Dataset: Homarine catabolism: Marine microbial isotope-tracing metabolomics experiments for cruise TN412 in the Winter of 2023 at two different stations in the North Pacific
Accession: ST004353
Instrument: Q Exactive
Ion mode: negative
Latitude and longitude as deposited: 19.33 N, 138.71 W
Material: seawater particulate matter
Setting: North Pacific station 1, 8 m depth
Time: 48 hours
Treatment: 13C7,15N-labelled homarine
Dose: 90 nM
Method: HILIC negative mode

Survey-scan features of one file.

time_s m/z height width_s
136 379.116 7.4e4 6
136 241.072 6.3e4 8
136 116.933 4.8e4 12
136 287.129 4.6e4 7
136 199.097 4.4e4 12
137 157.086 1.9e5 5
137 213.043 1.6e5 5
137 283.629 4.5e4 21
137 159.102 4.2e4 6
137 113.060 3.3e4 5
137 96.976 3.2e4 11
137 215.092 2.8e4 5
138 245.103 1.2e5 4
138 173.118 1.2e5 3
138 143.071 1.1e5 4
138 187.061 7.2e4 5
138 155.071 6.4e4 5
138 122.071 4.6e4 5
139 261.135 1.7e5 4
139 185.081 1.0e5 5
139 215.118 7.6e4 5
139 61.027 7.5e4 18
139 171.066 6.3e4 11
139 208.110 5.8e4 8
139 157.050 5.3e4 15
139 187.097 4.3e4 5
140 96.959 1.5e5 18
140 135.970 6.1e4 20
140 207.102 5.6e4 7
140 109.040 2.3e5 6
140 107.035 2.3e5 6
140 91.029 2.1e5 6
140 132.056 1.7e5 6
140 98.955 6.9e4 7
140 99.019 5.2e4 13
140 124.059 3.9e4 17
141 139.006 6.3e4 13
141 94.992 2.7e4 5
142 88.987 6.9e4 17
142 212.876 4.1e4 17
146 115.039 4.9e4 6
146 95.975 4.6e4 33
147 169.098 1.6e5 126
147 103.998 4.1e4 17
148 109.040 1.8e5 5
148 61.017 8.0e4 21
148 199.170 4.9e4 13
148 238.127 3.1e4 7
149 312.012 6.5e4 31
150 268.925 4.8e4 20
150 87.008 3.6e4 41
150 159.102 3.5e4 10
151 124.015 2.5e4 16
152 94.029 7.0e4 12
152 96.976 3.4e4 11
152 265.130 5.8e4 15
152 111.019 3.9e4 27
152 221.154 3.5e4 11
153 209.045 8.1e4 13
153 194.906 3.9e4 16
153 145.983 3.4e4 8
154 117.018 2.9e4 17
155 417.976 4.3e4 17
155 184.968 3.4e4 6
155 483.948 3.3e4 8
155 94.992 3.0e4 9
159 164.899 4.9e4 7
159 72.008 4.5e4 17
159 546.825 4.4e4 18
160 141.001 1.2e5 100
160 115.003 5.5e4 23
160 145.983 3.9e4 7
160 133.086 3.4e4 12
161 162.902 8.8e4 7
161 61.011 3.7e4 7
162 210.059 1.3e5 21
162 215.009 3.5e4 8
162 239.113 3.1e4 28
163 212.133 5.4e4 51
163 80.916 4.6e4 33
164 184.007 4.7e4 55
165 89.023 5.5e4 37
166 214.080 2.1e5 122
166 227.202 3.5e4 4
166 227.012 3.2e4 6
166 206.163 3.0e4 9
166 101.023 2.6e4 7
167 212.876 4.4e4 17
168 204.913 3.5e4 11
168 238.127 3.0e4 6
169 61.027 9.3e4 17
169 101.980 5.1e4 72
169 211.278 4.4e4 42
169 124.016 2.5e4 8
170 205.159 1.7e5 439
170 473.283 6.0e4 33
170 103.998 4.3e4 7
170 311.169 4.2e4 12
171 87.008 4.2e4 17
173 71.013 5.4e4 18
174 81.045 1.3e5 8
174 120.056 1.2e5 9
174 122.034 6.6e4 11
174 154.998 5.2e4 11
174 162.067 4.8e4 7
174 546.825 3.8e4 8
174 107.024 7.0e4 21
174 146.071 6.0e4 8
174 212.017 5.8e4 85
174 175.062 4.9e4 9
174 144.056 3.9e4 7
175 66.009 1.4e5 6
175 107.043 1.3e5 9
175 123.055 1.3e5 18
175 117.091 1.2e5 239
175 133.051 1.2e5 11
175 111.055 1.1e5 12
175 110.035 1.1e5 22
175 95.024 9.7e4 11
175 65.997 9.4e4 35
175 148.051 9.1e4 17
175 124.051 8.9e4 14
175 99.019 7.5e4 12
175 97.040 6.4e4 8
175 173.082 4.5e4 23
175 67.029 4.2e4 6
175 74.024 3.9e4 7
175 157.086 3.7e4 29
176 116.933 2.3e5 22
176 120.056 1.2e5 3
176 560.876 8.1e4 11
176 105.935 3.7e4 15
177 123.901 6.4e4 13
177 78.918 3.2e4 6
178 339.904 2.4e5 14
178 82.953 4.9e4 56
178 61.005 4.3e4 6
178 562.874 3.8e4 17
179 146.024 4.8e4 39
179 283.629 4.4e4 13
179 172.062 2.9e4 6
179 124.018 2.8e4 8
180 152.986 5.2e4 9
180 72.008 3.6e4 6
180 109.010 3.6e4 22
182 61.027 7.9e4 16
184 148.025 2.8e4 8
185 90.009 7.5e4 4
185 61.017 7.5e4 17
185 89.013 6.3e4 5
185 144.056 5.7e4 6
185 93.008 4.4e4 5
185 96.008 3.7e4 8
186 65.013 1.9e5 14
186 105.045 1.8e5 5
186 120.056 1.7e5 6
186 92.024 1.6e5 14
186 121.051 1.4e5 7
186 145.051 1.3e5 17
186 82.029 1.2e5 18
186 130.040 1.1e5 13
186 134.035 1.0e5 18
186 131.035 1.0e5 5
186 163.062 9.6e4 8
186 118.040 8.8e4 12
186 159.067 8.6e4 25
186 147.067 8.4e4 14
186 171.067 8.1e4 5
186 122.035 6.1e4 8
186 187.062 5.6e4 5
186 161.082 5.3e4 6
186 175.062 5.3e4 12
186 108.056 4.9e4 16
186 135.067 4.4e4 9
186 162.067 3.9e4 8
186 417.976 3.7e4 18
186 94.029 3.0e4 6
186 86.024 1.1e5 6
186 125.035 8.0e4 16
186 186.078 7.5e4 8
186 150.066 7.3e4 6
186 157.051 7.3e4 9
186 215.009 3.6e4 11
187 61.001 1.4e5 9
188 136.051 1.3e5 23
188 143.070 3.1e4 13
189 311.169 3.5e4 14
189 212.876 3.2e4 6
190 61.004 5.1e4 6
191 71.013 4.1e4 26
192 96.959 1.7e5 16
192 96.056 8.3e4 13
193 144.056 5.2e4 6
193 129.055 3.3e4 9
193 116.024 2.9e4 4
194 121.040 3.5e4 4
195 138.066 6.6e4 6
195 162.067 5.2e4 6
196 115.039 4.1e4 12
196 137.035 3.1e4 7
